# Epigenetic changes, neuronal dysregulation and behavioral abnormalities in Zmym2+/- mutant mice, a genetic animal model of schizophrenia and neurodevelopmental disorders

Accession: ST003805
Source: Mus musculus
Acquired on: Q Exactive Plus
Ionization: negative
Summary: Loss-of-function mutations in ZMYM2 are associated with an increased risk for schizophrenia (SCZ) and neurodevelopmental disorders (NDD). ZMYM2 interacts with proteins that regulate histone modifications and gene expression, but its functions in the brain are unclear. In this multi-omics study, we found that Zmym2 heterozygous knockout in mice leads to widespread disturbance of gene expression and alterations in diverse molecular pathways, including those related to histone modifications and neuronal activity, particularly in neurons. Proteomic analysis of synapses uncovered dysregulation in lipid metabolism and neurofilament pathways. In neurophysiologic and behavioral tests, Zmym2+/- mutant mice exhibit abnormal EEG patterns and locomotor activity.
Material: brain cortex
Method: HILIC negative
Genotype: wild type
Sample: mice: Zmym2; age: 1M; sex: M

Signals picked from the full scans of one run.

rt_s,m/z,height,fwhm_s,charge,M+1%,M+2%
605,122.976,7.1e5,4,-,-,-
605,172.966,1.5e5,7,-,-,-
606,96.970,2.7e5,5,-,-,-
606,78.959,3.3e5,2,-,-,-
606,136.937,2.6e5,4,-,-,-
606,172.951,1.7e5,9,-,-,-
606,76.970,1.7e6,1,-,-,-
606,94.981,1.7e6,6,-,-,-
607,89.024,1.3e6,3,-,-,-
609,76.970,1.5e6,2,-,-,-
609,89.024,1.1e6,1,-,-,-
609,172.966,1.8e5,16,-,-,-
610,89.024,1.3e6,2,-,-,-
610,121.030,1.4e5,4,-,-,-
610,136.937,2.9e5,5,-,-,-
611,172.964,1.7e5,3,-,-,-
611,154.942,1.4e5,11,-,-,-
611,73.030,2.5e5,3,-,-,-
612,76.970,1.7e6,4,-,-,-
612,136.937,2.7e5,1,-,-,-
612,140.987,2.1e5,16,-,-,-
612,172.951,1.8e5,8,-,-,-
612,130.087,1.7e5,8,-,-,-
613,172.952,1.5e5,2,-,-,-
613,122.976,7.1e5,5,1,3,-
613,76.970,1.6e6,2,-,-,-
613,94.981,1.6e6,1,-,-,-
613,121.030,1.5e5,20,-,-,-
614,156.944,1.4e6,24,-,-,-
614,172.950,1.8e5,5,-,-,-
614,136.937,2.8e5,9,-,-,-
614,140.986,2.1e5,6,-,-,-
615,89.024,1.4e6,2,-,-,-
615,73.030,2.6e5,2,1,5,-
616,76.970,1.7e6,5,-,-,-
617,122.976,6.7e5,6,-,-,-
617,88.988,3.6e5,30,-,-,-
617,78.959,3.4e5,2,-,-,-
617,419.089,3.4e5,7,1,26,5
617,96.970,2.6e5,3,-,-,-
617,172.951,2.0e5,3,-,-,-
620,76.970,1.5e6,1,-,-,-
620,89.024,1.4e6,4,-,-,-
620,112.052,4.3e5,37,-,-,-
620,73.030,2.6e5,5,-,-,-
620,96.970,2.5e5,2,-,-,-
621,140.986,2.3e5,2,-,-,-
621,94.981,1.6e6,3,-,-,-
621,78.959,3.0e5,3,-,-,-
621,76.970,1.7e6,2,-,-,-
622,122.976,6.4e5,5,-,-,-
622,172.966,1.7e5,2,-,-,-
622,76.970,1.7e6,3,-,-,-
623,89.024,1.4e6,3,-,-,-
623,96.970,2.4e5,2,-,-,-
623,73.030,2.5e5,3,-,-,-
623,154.941,1.5e5,8,-,-,-
624,89.024,1.2e6,1,-,-,-
625,172.950,1.9e5,5,-,-,-
626,89.024,1.4e6,4,-,-,-
627,122.976,5.5e5,2,1,4,-
627,156.944,1.5e6,6,-,-,-
627,136.937,3.0e5,6,-,-,-
627,73.030,2.6e5,3,-,-,-
627,96.970,2.5e5,3,-,-,-
627,172.966,2.0e5,11,-,-,-
627,172.737,1.4e5,95,-,-,-
628,76.970,1.8e6,3,-,-,-
629,136.937,4.0e5,2,-,-,-
629,78.959,3.0e5,4,-,-,-
629,73.030,2.2e5,1,-,-,-
629,94.981,1.7e6,2,-,-,-
629,96.970,2.6e5,2,-,-,-
629,140.987,2.4e5,10,-,-,-
630,419.089,2.8e5,9,1,25,-
630,96.970,2.6e5,3,-,-,-
631,76.970,1.6e6,1,-,-,-
631,73.030,2.4e5,2,-,-,-
632,94.981,1.7e6,4,-,-,-
632,172.964,2.0e5,4,-,-,-
632,130.087,1.9e5,15,-,-,-
632,76.970,1.5e6,1,-,-,-
632,172.951,1.9e5,9,-,-,-
633,78.959,2.9e5,2,-,-,-
634,76.970,1.6e6,2,-,-,-
634,172.952,1.8e5,6,-,-,-
634,122.976,6.1e5,5,-,-,-
634,96.970,2.4e5,2,-,-,-
634,172.950,1.8e5,9,-,-,-
634,140.987,2.5e5,4,-,-,-
635,76.970,1.6e6,2,-,-,-
635,96.970,2.3e5,1,-,-,-
635,172.965,1.6e5,3,-,-,-
635,89.024,1.5e6,9,-,-,-
636,122.976,6.2e5,2,-,-,-
636,172.966,1.6e5,4,-,-,-
637,172.737,1.3e5,9,-,-,-
637,96.970,2.5e5,3,-,-,-
637,76.970,1.7e6,3,-,-,-
638,130.087,1.4e5,2,-,-,-
639,136.937,3.9e5,12,-,-,-
639,73.030,2.2e5,3,-,-,-
640,89.025,1.1e6,2,-,-,-
641,116.072,1.4e5,138,-,-,-
641,89.024,1.4e6,2,-,-,-
642,122.976,5.1e5,1,-,-,-
642,140.986,2.3e5,8,-,-,-
643,172.966,1.9e5,17,-,-,-
643,76.970,1.7e6,5,-,-,-
643,73.030,2.4e5,2,-,-,-
643,89.024,1.1e6,1,-,-,-
644,96.960,4.2e5,62,-,-,-
644,136.937,3.3e5,3,-,-,-
644,172.964,1.8e5,2,-,-,-
644,116.035,1.4e5,209,-,-,-
645,96.970,2.4e5,1,-,-,-
645,121.030,1.4e5,76,-,-,-
645,182.021,1.4e5,15,-,-,-
647,140.986,2.5e5,1,-,-,-
647,96.970,2.4e5,2,-,-,-
647,94.981,1.6e6,3,-,-,-
647,172.950,1.9e5,10,-,-,-
648,122.976,6.0e5,7,-,-,-
648,78.959,3.2e5,10,-,-,-
648,154.942,1.8e5,4,-,-,-
649,73.030,2.4e5,4,-,-,-
650,136.937,3.0e5,7,-,-,-
651,96.970,2.0e5,2,-,-,-
651,172.951,1.9e5,10,-,-,-
653,89.024,1.5e6,9,-,-,-
653,73.030,2.4e5,2,-,-,-
654,78.959,2.6e5,2,-,-,-
654,96.970,2.0e5,2,-,-,-
655,76.970,1.6e6,3,-,-,-
655,112.052,3.7e5,2,-,-,-
655,73.030,2.3e5,4,-,-,-
657,96.970,2.1e5,3,1,7,-
658,122.976,5.1e5,6,-,-,-
658,78.959,2.6e5,4,-,-,-
658,94.981,1.7e6,4,-,-,-
658,172.950,1.7e5,6,-,-,-
659,172.966,2.2e5,11,-,-,-
659,172.951,1.8e5,6,-,-,-
660,96.970,2.2e5,1,-,-,-
660,535.085,1.9e5,7,1,23,-
660,73.030,2.5e5,5,-,-,-
660,122.976,5.0e5,2,-,-,-
661,89.025,1.2e6,3,-,-,-
661,78.959,2.7e5,3,-,-,-
661,172.951,1.9e5,4,-,-,-
662,96.970,2.2e5,4,-,-,-
662,156.944,1.5e6,10,-,-,-
663,172.951,1.9e5,4,-,-,-
663,94.981,1.8e6,3,-,-,-
663,76.970,1.7e6,8,-,-,-
664,122.976,5.3e5,10,-,-,-
664,156.944,1.4e6,2,-,-,-
664,140.986,2.7e5,24,-,-,-
664,78.959,2.7e5,3,-,-,-
664,96.970,2.4e5,2,-,-,-
664,172.950,1.9e5,7,-,-,-
665,120.022,3.1e5,3,-,-,-
666,130.087,1.8e5,38,-,-,-
666,94.981,1.7e6,3,-,-,-
667,120.022,4.9e5,1,-,-,-
667,329.031,4.1e5,6,1,19,-
667,172.966,2.2e5,8,-,-,-
668,73.030,2.6e5,6,-,-,-
668,198.955,1.9e5,172,-,-,-
668,156.944,1.6e6,29,-,-,-
668,78.959,2.7e5,2,-,-,-
668,196.053,2.2e5,6,1,19,-
669,120.022,5.3e5,3,-,-,-
669,96.960,4.2e5,31,-,-,-
669,96.970,2.4e5,3,-,-,-
670,76.970,1.7e6,7,-,-,-
670,88.988,3.8e5,40,-,-,-
671,505.989,2.2e5,7,1,15,-
671,89.025,1.2e6,2,-,-,-
671,120.022,1.9e5,1,-,-,-
671,96.976,1.7e5,35,-,-,-
672,76.970,1.4e6,1,-,-,-
672,89.024,1.5e6,7,-,-,-
673,122.976,4.5e5,2,-,-,-
673,94.981,1.5e6,3,-,-,-
674,73.030,2.2e5,5,-,-,-
674,172.950,1.9e5,11,-,-,-
674,78.959,2.7e5,4,-,-,-
675,94.981,1.6e6,1,-,-,-
675,76.970,1.6e6,2,-,-,-
675,88.988,4.1e5,24,-,-,-
675,96.970,2.2e5,4,-,-,-
675,89.024,1.4e6,3,-,-,-
676,122.976,5.2e5,5,-,-,-
676,73.030,2.0e5,2,-,-,-
677,78.959,2.5e5,3,-,-,-
677,172.950,2.0e5,8,-,-,-
677,130.087,1.4e5,2,-,-,-
679,122.976,4.4e5,2,-,-,-
679,154.941,1.6e5,6,-,-,-
680,172.966,2.1e5,19,-,-,-
680,96.970,2.5e5,2,-,-,-
680,154.954,1.4e5,8,-,-,-
680,76.970,1.7e6,3,-,-,-
681,89.024,1.3e6,6,-,-,-
682,73.030,2.2e5,6,-,-,-
682,78.959,2.2e5,3,-,-,-
682,122.976,4.6e5,6,-,-,-
682,96.970,2.1e5,3,-,-,-
684,76.970,1.6e6,6,-,-,-
684,78.959,2.5e5,2,-,-,-
684,73.030,2.2e5,4,-,-,-
685,96.970,2.1e5,2,-,-,-
685,89.024,1.5e6,6,-,-,-
685,130.087,1.7e5,18,-,-,-
686,172.950,1.9e5,7,-,-,-
686,78.959,2.3e5,3,-,-,-
687,172.950,1.9e5,5,-,-,-
687,94.981,1.6e6,3,-,-,-
687,76.970,1.5e6,2,-,-,-
689,122.976,4.6e5,4,-,-,-
689,136.937,3.2e5,16,-,-,-
689,78.959,2.2e5,2,-,-,-
689,73.030,2.5e5,4,-,-,-
689,96.970,2.0e5,3,-,-,-
690,140.986,2.8e5,8,-,-,-
690,154.941,1.7e5,10,-,-,-
690,172.951,2.2e5,7,-,-,-
690,172.951,2.0e5,7,-,-,-
690,154.942,1.9e5,15,-,-,-
690,89.025,1.3e6,2,-,-,-
690,78.959,2.4e5,2,-,-,-
691,122.976,4.6e5,2,-,-,-
691,78.959,2.5e5,1,-,-,-
692,154.954,1.5e5,10,-,-,-
692,76.970,1.7e6,4,-,-,-
692,73.030,2.1e5,4,-,-,-
693,94.981,1.5e6,2,-,-,-
693,96.970,2.5e5,3,-,-,-
695,76.970,1.6e6,4,-,-,-
696,96.970,2.5e5,3,-,-,-
697,89.024,1.4e6,2,-,-,-
697,130.087,1.5e5,4,-,-,-
697,96.970,2.1e5,1,-,-,-
698,78.959,2.9e5,11,-,-,-
698,172.951,2.3e5,8,-,-,-
698,73.030,2.1e5,2,-,-,-
698,122.976,4.4e5,3,-,-,-
698,140.986,3.2e5,10,-,-,-
698,474.843,3.0e5,109,1,37,-
699,156.944,1.7e6,17,-,-,-
699,136.937,3.7e5,15,-,-,-
699,96.970,2.1e5,3,-,-,-
699,96.960,4.2e5,5,-,-,-
699,257.925,1.4e5,111,-,-,-
699,258.921,4.8e5,193,-,-,-
699,172.966,2.0e5,17,-,-,-
699,395.870,1.7e5,88,-,-,-
700,89.024,1.4e6,5,-,-,-
700,76.970,1.4e6,2,-,-,-
700,154.954,1.5e5,3,-,-,-
701,122.976,3.5e5,1,-,-,-
702,76.970,1.5e6,3,-,-,-
703,96.970,2.1e5,3,-,-,-
703,172.950,2.1e5,7,-,-,-
703,73.030,2.0e5,6,-,-,-
704,96.970,2.1e5,2,-,-,-
705,76.970,1.5e6,2,-,-,-
705,78.959,2.3e5,5,-,-,-
706,96.970,1.9e5,1,-,-,-
707,172.966,2.1e5,5,-,-,-
707,122.976,3.9e5,4,-,-,-
707,140.986,2.9e5,9,-,-,-
707,136.937,2.8e5,1,-,-,-
707,172.951,2.0e5,7,-,-,-
707,337.899,3.1e5,118,-,-,-
707,534.810,1.7e5,21,-,-,-
708,76.970,1.5e6,5,-,-,-
708,172.951,2.1e5,4,-,-,-
708,122.976,4.1e5,7,-,-,-
709,73.029,1.9e5,1,-,-,-
710,172.951,2.2e5,5,-,-,-
710,172.950,2.0e5,10,-,-,-
710,96.960,3.8e5,7,-,-,-
710,172.966,2.0e5,32,-,-,-
710,338.896,1.9e5,100,-,-,-
710,397.866,1.8e5,60,-,-,-
710,130.087,1.7e5,23,-,-,-
710,172.737,1.5e5,74,-,-,-
710,116.929,1.4e5,60,-,-,-
711,78.959,2.4e5,4,-,-,-
711,96.970,2.1e5,2,-,-,-
711,73.029,1.8e5,3,-,-,-
711,89.024,1.4e6,8,-,-,-
712,154.941,1.8e5,7,-,-,-
713,73.030,2.0e5,2,-,-,-
714,96.970,2.1e5,4,-,-,-
714,172.952,1.6e5,5,-,-,-
714,352.859,1.6e6,182,-,-,-
714,136.937,4.6e5,45,-,-,-
714,354.855,3.1e5,145,-,-,-
715,94.981,1.5e6,4,-,-,-
715,73.030,1.8e5,2,-,-,-
716,76.970,1.3e6,2,-,-,-
716,122.976,3.8e5,3,-,-,-
716,140.986,2.6e5,1,-,-,-
717,156.944,1.5e6,5,-,-,-
717,94.981,1.5e6,2,-,-,-
718,96.970,2.0e5,4,-,-,-
718,336.899,1.3e6,192,-,-,-
718,396.866,6.0e5,139,-,-,-
718,122.976,4.6e5,2,-,-,-
718,96.960,4.0e5,8,-,-,-
718,78.959,2.3e5,4,-,-,-
718,89.024,1.3e6,1,-,-,-
720,89.024,1.3e6,2,-,-,-
721,73.030,2.2e5,3,-,-,-
721,335.903,3.4e5,156,-,-,-
721,172.952,1.9e5,1,-,-,-
721,78.959,2.5e5,8,-,-,-
722,89.024,1.4e6,2,-,-,-
722,76.970,1.7e6,3,-,-,-
722,94.981,1.7e6,5,-,-,-
722,156.944,1.6e6,5,-,-,-
723,96.970,2.1e5,4,-,-,-
723,73.030,1.9e5,3,-,-,-
723,89.024,1.2e6,2,-,-,-
723,172.951,2.0e5,7,-,-,-
724,96.970,2.0e5,2,-,-,-
724,76.970,1.5e6,2,-,-,-
725,172.964,2.0e5,5,-,-,-
726,172.950,2.2e5,9,-,-,-
726,154.941,1.7e5,7,-,-,-
726,96.970,2.0e5,1,-,-,-
727,156.944,1.5e6,3,-,-,-
727,130.087,1.5e5,5,-,-,-
727,76.970,1.8e6,3,-,-,-
728,73.030,2.0e5,4,-,-,-
729,76.970,1.7e6,4,-,-,-
729,94.981,1.6e6,2,-,-,-
729,78.959,2.3e5,3,-,-,-
729,96.970,2.0e5,8,-,-,-
730,89.025,1.1e6,2,-,-,-
730,550.769,4.6e5,153,-,-,-
730,122.976,3.5e5,3,-,-,-
731,73.030,2.1e5,2,-,-,-
732,122.976,3.5e5,4,-,-,-
732,130.087,1.7e5,40,-,-,-
733,172.950,1.9e5,8,-,-,-
733,94.981,1.7e6,9,-,-,-
733,76.970,1.5e6,3,-,-,-
733,78.959,2.3e5,4,-,-,-
734,89.024,1.4e6,4,-,-,-
735,76.970,1.4e6,1,-,-,-
736,122.976,3.5e5,2,-,-,-
736,73.029,1.7e5,1,-,-,-
737,76.970,1.6e6,2,-,-,-
737,88.988,4.4e5,69,-,-,-
737,78.959,2.4e5,4,-,-,-
737,154.941,1.6e5,10,-,-,-
737,96.960,4.4e5,20,-,-,-
737,122.976,3.3e5,2,-,-,-
737,551.769,2.1e5,122,-,-,-
738,73.030,1.9e5,4,-,-,-
738,89.024,1.3e6,6,-,-,-
739,96.970,2.3e5,4,-,-,-
740,76.970,1.7e6,2,-,-,-
741,172.966,1.9e5,4,-,-,-
741,172.951,1.9e5,6,-,-,-
742,122.976,3.0e5,1,-,-,-
742,73.029,1.9e5,2,-,-,-
743,73.030,2.1e5,2,-,-,-
743,78.959,2.1e5,4,-,-,-
743,172.952,2.0e5,3,-,-,-
743,76.970,1.5e6,2,-,-,-
744,140.986,3.2e5,29,-,-,-
744,172.950,2.2e5,10,-,-,-
745,94.981,1.6e6,4,-,-,-
745,172.966,2.0e5,11,-,-,-
745,96.970,1.9e5,6,-,-,-
746,78.959,2.1e5,3,-,-,-
747,89.025,1.1e6,2,-,-,-
748,508.813,5.1e5,155,-,-,-
748,490.803,4.7e5,151,1,34,29
748,96.970,1.8e5,3,-,-,-
749,89.024,1.2e6,2,-,-,-
749,73.030,1.9e5,4,-,-,-
750,76.970,1.4e6,3,-,-,-
750,73.029,1.9e5,1,-,-,-
752,89.024,1.4e6,4,-,-,-
752,122.976,3.9e5,3,-,-,-
752,76.970,1.3e6,2,-,-,-
752,73.030,1.7e5,2,-,-,-
753,172.950,2.2e5,9,-,-,-
753,73.029,1.9e5,2,-,-,-
754,96.960,4.3e5,23,-,-,-
754,122.976,3.9e5,2,-,-,-
755,94.981,1.8e6,6,-,-,-
755,76.970,1.7e6,3,-,-,-
755,172.966,2.0e5,7,-,-,-
